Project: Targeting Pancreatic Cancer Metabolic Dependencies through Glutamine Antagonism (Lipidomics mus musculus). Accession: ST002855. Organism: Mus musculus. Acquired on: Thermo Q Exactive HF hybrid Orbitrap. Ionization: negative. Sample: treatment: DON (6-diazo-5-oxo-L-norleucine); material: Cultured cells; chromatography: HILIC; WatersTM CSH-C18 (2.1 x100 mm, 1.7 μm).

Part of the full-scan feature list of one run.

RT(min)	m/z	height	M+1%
15.90	854.5828	2.4e4	-
15.90	1069.9251	1.5e4	-
15.90	935.7258	1.3e4	-
15.90	509.1468	1.3e4	-
15.90	405.3034	1.2e4	-
15.90	724.6096	1.2e4	-
15.90	391.1500	1.1e4	-
15.90	560.2477	9.5e3	-
15.90	351.1810	9.3e3	-
15.90	687.5784	9.2e3	-
15.90	787.5561	9.0e3	-
15.90	832.5360	8.2e3	-
15.90	692.5404	8.1e3	-
15.90	659.5473	7.4e3	-
15.90	521.3695	6.6e3	-
15.90	405.9772	6.5e3	-
15.92	715.5885	2.3e4	-
15.92	445.2212	1.4e4	-
15.92	919.7104	1.0e4	-
15.92	553.3700	8.0e3	-
15.92	421.2989	7.7e3	-
15.92	908.6476	7.6e3	-
15.92	424.9521	7.1e3	-
15.95	613.5413	6.1e4	-
15.95	689.5725	3.6e4	-
15.95	641.5366	2.5e4	-
15.95	523.0007	7.9e3	-
15.95	477.1973	7.0e3	-
15.95	459.3266	5.9e3	-
15.97	615.5126	6.3e4	48
15.97	693.5677	4.9e4	40
15.97	578.4171	4.7e4	-
15.97	625.5414	3.9e4	-
15.97	651.5572	2.7e4	49
15.97	683.5393	2.5e4	-
15.97	710.5578	2.5e4	43
15.97	517.3928	2.4e4	-
15.97	631.5074	1.9e4	-
15.97	826.6345	1.8e4	-
15.97	642.5308	1.6e4	-
15.97	765.5194	8.1e3	-
15.97	570.3470	7.7e3	-
15.97	519.3898	6.8e3	-
15.99	670.5914	4.3e4	-
15.99	872.6754	2.6e4	-
15.99	794.4087	2.1e4	-
15.99	641.5272	1.7e4	-
15.99	797.3830	1.2e4	-
15.99	834.6594	6.8e3	-
16.01	896.7203	5.1e4	54
16.01	850.6331	3.7e4	47
16.01	800.6178	3.1e4	-
16.01	899.6946	2.2e4	-
16.03	671.5945	3.7e4	-
16.03	487.2263	2.2e4	-
16.03	901.7367	2.2e4	-
16.03	362.9817	8.4e3	-
16.05	902.8547	4.6e4	66
16.05	788.6387	4.6e4	-
16.05	928.6621	4.4e4	-
16.05	768.6512	3.2e4	67
16.05	736.6463	2.8e4	-
16.05	709.9479	2.8e4	-
16.05	726.5403	2.6e4	27
16.05	858.6946	2.4e4	-
16.05	709.2791	2.2e4	-
16.05	886.6950	2.0e4	-
16.05	706.9714	1.9e4	-
16.05	564.4013	1.2e4	-
16.05	391.4267	1.2e4	-
16.05	731.6318	9.3e3	-
16.05	413.1555	8.5e3	-
16.05	473.2789	6.3e3	-
16.08	419.2390	4.6e4	27
16.08	764.5500	3.4e4	-
16.08	676.6251	3.3e4	-
16.08	930.8862	2.8e4	63
16.08	352.9775	1.9e4	-
16.08	375.9847	1.4e4	-
16.08	465.1698	1.2e4	-
16.08	382.1691	8.4e3	-
16.08	528.1656	7.4e3	-
16.08	653.6114	7.1e3	-
16.08	401.1429	7.0e3	-
16.11	640.5797	6.9e4	-
16.11	664.6250	6.6e4	-
16.11	708.6070	5.3e4	-
16.11	714.5965	3.6e4	-
16.11	631.5445	3.6e4	-
16.11	437.4359	2.6e4	-
16.11	762.6230	2.4e4	-
16.11	745.6314	1.7e4	-
16.11	742.6334	1.3e4	-
16.11	683.9145	1.2e4	-
16.11	748.6037	1.0e4	-
16.11	479.2648	9.4e3	-
16.11	383.9837	6.8e3	-
16.13	718.6349	2.9e4	-
16.13	457.9880	1.0e4	-
16.13	583.2455	9.6e3	-
16.13	435.3317	9.4e3	-
16.13	466.3275	6.4e3	-
16.16	887.7224	5.8e4	-
16.16	824.6625	5.4e4	-
16.16	515.2575	1.4e4	-
16.16	579.4112	1.1e4	-
16.16	508.9850	6.6e3	-
16.18	655.5518	4.7e4	-
16.18	914.7227	2.2e4	78
16.18	440.9976	2.1e4	-
16.18	857.5575	1.7e4	-
16.18	855.5851	1.5e4	-
16.18	651.2333	6.2e3	-
16.20	691.5883	3.3e4	49
16.20	717.6033	1.1e4	-
16.20	652.6080	1.1e4	-
16.20	553.3702	7.4e3	-
16.20	459.3266	6.7e3	-
16.20	518.3956	6.5e3	-
16.22	848.6756	6.9e4	51
16.22	645.5319	2.3e4	41
16.22	790.4789	6.2e3	-
16.24	681.5088	3.3e4	52
16.24	691.5374	2.3e4	50
16.24	656.5558	2.0e4	-
16.24	695.5836	1.7e4	44
16.24	653.5732	1.5e4	-
16.24	787.5565	9.8e3	-
16.24	729.5634	7.2e3	-
16.24	521.3696	6.1e3	-
16.26	784.6229	4.1e4	56
16.26	740.6416	3.2e4	-
16.26	904.8704	2.0e4	-
16.26	724.6466	1.4e4	-
16.26	738.6623	1.2e4	-
16.26	831.5413	1.2e4	66
16.26	810.6415	1.1e4	-
16.26	679.5889	7.8e3	-
16.26	509.1741	6.3e3	-
16.26	412.9664	5.8e3	-
16.28	622.6144	4.9e4	-
16.28	884.7204	3.0e4	-
16.28	752.6778	9.7e3	-
16.28	783.5681	6.6e3	-
16.30	782.5978	4.3e4	-
16.30	956.7335	1.8e4	83
16.30	755.6524	1.8e4	48
16.30	858.5604	1.1e4	-
16.30	861.6819	9.1e3	-
16.30	443.9723	8.4e3	-
16.32	720.6516	6.0e4	50
16.32	729.6377	5.3e4	-
16.32	734.6677	4.6e4	45
16.32	726.6622	3.7e4	-
16.32	696.6069	3.6e4	-
16.32	702.6178	2.3e4	-
16.32	1421.9467	1.1e4	-
16.32	853.6089	8.2e3	-
16.32	391.4228	7.3e3	-
16.32	477.4676	6.9e3	-
16.32	740.4465	6.0e3	-
16.35	1371.9333	6.6e4	65
16.35	786.6392	4.5e4	48
16.35	1345.9179	1.7e4	99
16.35	1393.9146	1.5e4	-
16.37	930.7180	4.1e4	67
16.37	634.6145	3.3e4	-
16.37	703.5675	3.0e4	42
16.37	868.6378	1.0e4	-
16.37	759.6477	8.7e3	-
16.37	732.6280	7.7e3	-
16.37	727.6221	5.9e3	-
16.39	1397.9491	4.1e4	94
16.39	686.6024	2.1e4	-
16.39	904.7095	1.1e4	-
16.41	451.4520	4.8e4	34
16.41	665.5732	4.3e4	46
16.41	651.9125	1.4e4	-
16.43	1423.9660	2.3e4	87
16.43	516.9838	5.9e3	-
16.48	709.5991	6.1e4	51
16.48	641.5730	3.3e4	41
16.48	828.6500	3.1e4	43
16.48	669.5684	1.8e4	45
16.48	686.5582	1.4e4	-
16.48	695.5840	1.3e4	-
16.48	712.5738	1.0e4	-
16.48	721.5995	8.0e3	-
16.48	685.5550	7.1e3	-
16.48	769.4789	6.1e3	-
16.50	795.6300	6.6e4	-
16.50	643.5445	1.6e4	57
16.50	822.4402	1.4e4	41
16.50	1385.9498	1.3e4	73
16.50	653.5732	1.1e4	-
16.50	799.6788	8.1e3	-
16.50	837.5596	6.2e3	-
16.50	430.9690	6.1e3	-
16.52	901.7108	4.7e4	52
16.52	874.6909	4.2e4	55
16.52	679.5889	8.1e3	-
16.54	672.6072	4.8e4	-
16.54	720.6509	4.2e4	46
16.54	693.6044	4.1e4	57
16.54	682.6356	2.3e4	-
16.56	834.6294	1.0e4	74
16.58	852.6067	2.0e4	-
16.58	867.6348	1.6e4	-
16.58	743.6520	1.5e4	-
16.58	448.2737	9.8e3	-
16.58	390.0007	9.4e3	-
16.58	353.2098	7.1e3	-
16.58	734.5878	6.6e3	-
16.60	680.6201	6.2e4	43
16.60	724.6458	5.2e4	64
16.60	904.8706	4.9e4	53
16.60	605.4461	4.2e4	41
16.60	678.6408	3.4e4	43
16.60	668.6120	3.4e4	45
16.60	932.9020	3.0e4	-
16.60	770.6675	2.9e4	-
16.60	764.5794	2.1e4	-
16.60	916.7383	2.0e4	-
16.60	773.6628	1.9e4	40
16.60	747.6002	1.7e4	-
16.60	746.6437	1.6e4	-
16.60	463.0121	1.4e4	-
16.60	391.1507	1.2e4	-
16.60	405.9775	1.0e4	-
16.60	770.6878	1.0e4	-
16.60	504.2168	1.0e4	-
16.60	766.6570	9.6e3	-
16.60	533.4549	9.5e3	-
16.60	634.3456	8.8e3	-
16.60	930.5999	8.2e3	-
16.60	919.6017	8.1e3	-
16.60	989.6550	7.9e3	-
16.60	373.2777	7.6e3	-
16.60	577.2283	6.8e3	-
16.60	582.4012	6.6e3	-
16.60	787.5052	6.2e3	-
16.60	395.2424	5.8e3	-
16.63	1373.9480	4.6e4	86
16.63	1421.9466	3.9e4	76
16.63	890.7227	2.8e4	-
16.63	779.5959	2.2e4	-
16.63	755.5450	1.7e4	-
16.63	782.5695	1.6e4	-
16.63	595.4174	1.2e4	-
16.63	809.5826	7.2e3	-
16.63	384.1404	6.8e3	-
16.63	723.5560	6.7e3	-
16.63	424.9521	6.4e3	-
16.63	397.1584	5.9e3	-
16.65	1447.9621	2.2e4	102
16.65	750.5748	1.3e4	-
16.68	733.5842	8.2e3	-
16.70	465.4673	1.4e4	-
16.70	681.6042	6.9e3	-
16.72	736.6835	4.0e4	35
16.72	1451.9959	2.6e4	91
16.72	740.6613	2.4e4	24
16.72	751.5776	6.7e3	-
16.74	627.5513	8.2e3	-
16.74	780.7095	8.1e3	-
16.77	650.6460	6.1e4	-
16.77	810.6292	3.8e4	-
16.77	559.4402	3.2e4	-
16.77	1413.9808	2.4e4	99
16.77	926.6229	1.9e4	-
16.77	726.6620	1.5e4	-
16.77	783.6837	1.4e4	42
16.77	740.6779	1.3e4	-
16.77	730.6490	9.6e3	-
16.77	413.2702	7.0e3	-
16.77	362.9817	6.1e3	-
16.79	757.6684	2.9e4	-
16.79	754.6939	1.5e4	-
16.79	958.7491	1.3e4	81
16.79	430.9688	5.9e3	-
16.81	739.6578	5.2e4	-
16.81	712.6396	1.6e4	-
16.81	621.4589	1.4e4	-
16.81	755.6528	1.1e4	-
16.81	787.6787	1.0e4	-
16.81	784.7048	6.2e3	-
16.81	434.2158	6.1e3	-
16.83	722.6675	5.8e4	49
16.83	698.6231	3.2e4	49
16.83	754.5507	2.1e4	-
16.88	895.6562	1.9e4	-
16.88	560.4428	1.1e4	-
16.88	693.6045	7.5e3	-
16.88	990.6570	6.0e3	-
16.90	1401.9803	6.1e4	98
16.90	753.5482	3.9e4	-
16.90	1449.9782	3.5e4	80
16.90	763.6460	2.8e4	42
16.90	1423.9627	1.6e4	64
16.90	1375.9651	1.6e4	-
16.92	763.5769	3.2e4	-
16.92	929.5978	1.0e4	-
16.92	391.4232	8.9e3	-
16.92	463.3097	6.8e3	-
16.92	783.5687	6.7e3	-
16.92	622.4617	6.2e3	-
16.94	695.6203	4.6e4	46
16.94	1454.0120	3.9e4	73
16.94	721.6357	2.8e4	56
16.94	669.6043	2.5e4	42
16.94	737.6308	1.7e4	49
16.94	711.6140	1.0e4	-
16.94	756.5483	1.0e4	-
16.94	1476.9983	9.1e3	-
16.94	681.6044	7.7e3	-
16.94	671.5756	6.4e3	-
16.96	479.4832	3.4e4	37
16.96	837.5594	7.7e3	-
16.96	853.4460	7.6e3	-
16.96	395.2661	7.1e3	-
16.96	825.5883	6.4e3	-
16.98	727.6577	2.5e4	-
16.98	717.5715	2.3e4	55
16.98	724.6834	1.9e4	41
17.00	675.6302	1.7e4	55
17.00	937.7035	1.5e4	-
17.00	771.6842	1.4e4	44
17.00	768.7097	1.0e4	-
17.03	722.6673	4.1e4	47
17.03	894.6538	3.1e4	-
17.03	801.6945	1.9e4	37
17.03	774.6757	1.3e4	47
17.03	391.1513	1.1e4	-
17.03	798.7200	8.2e3	-
17.03	869.6337	7.8e3	-
17.03	1415.9953	7.5e3	-
17.03	802.6066	6.4e3	-
17.05	780.5933	7.3e3	-
17.05	539.3375	6.1e3	-
17.07	505.1471	6.0e3	-
17.09	835.6163	1.0e4	-
17.09	896.6561	9.8e3	-
17.09	466.3022	8.1e3	-
17.11	910.6844	5.9e3	-
17.13	1076.8205	6.4e3	-
17.13	697.4394	5.9e3	-
17.16	1456.0280	4.1e4	81
17.16	1430.0124	3.8e4	107
17.16	1403.9963	1.9e4	91
17.16	811.7155	9.4e3	-
17.16	791.6086	9.2e3	-
17.16	944.6256	8.7e3	-
17.16	883.5834	8.1e3	-
17.16	481.2095	6.0e3	-
17.18	741.6733	6.3e4	37
17.18	738.6988	5.5e4	47
17.18	714.6544	2.1e4	-
17.18	808.7409	7.0e3	-
17.18	416.9533	6.3e3	-
17.18	808.5996	6.3e3	-
17.20	785.6995	3.1e4	57
17.20	724.6833	1.3e4	-
17.20	844.6536	1.2e4	-
17.20	759.6840	8.8e3	-
17.22	782.7248	2.2e4	50
17.22	493.4989	1.2e4	48
17.22	815.7102	8.3e3	-
17.22	783.6839	7.3e3	-
17.24	927.6253	1.4e4	50
17.24	853.6087	8.5e3	-
17.24	753.6734	7.6e3	-
17.24	855.5620	7.2e3	-
17.26	936.7011	2.0e4	-
17.26	780.7090	6.5e3	-
17.29	791.6775	2.9e4	57
17.29	972.6469	1.1e4	-
17.29	882.5812	1.0e4	-
17.29	567.5359	5.9e3	-
17.31	866.5999	8.5e3	-
17.31	655.3923	6.1e3	-
17.33	797.5916	3.3e4	56
17.33	765.6618	2.1e4	58
17.33	865.5906	5.9e3	-
17.35	862.6863	2.9e4	55
17.35	723.6515	1.6e4	52
17.35	697.6354	1.2e4	-
17.35	739.6460	1.1e4	-
17.35	749.6668	7.9e3	-
17.35	730.6288	7.7e3	-
17.37	843.6510	2.1e4	-
17.37	755.6888	9.8e3	-
17.37	881.6084	6.1e3	-
17.39	795.5956	6.6e4	-
17.39	799.7152	1.9e4	57
17.39	752.7144	1.3e4	63
17.39	829.7259	9.9e3	-
17.41	821.6440	6.8e4	-
17.41	796.7405	1.5e4	61
17.41	954.6529	8.1e3	-
17.44	507.5141	2.7e4	46
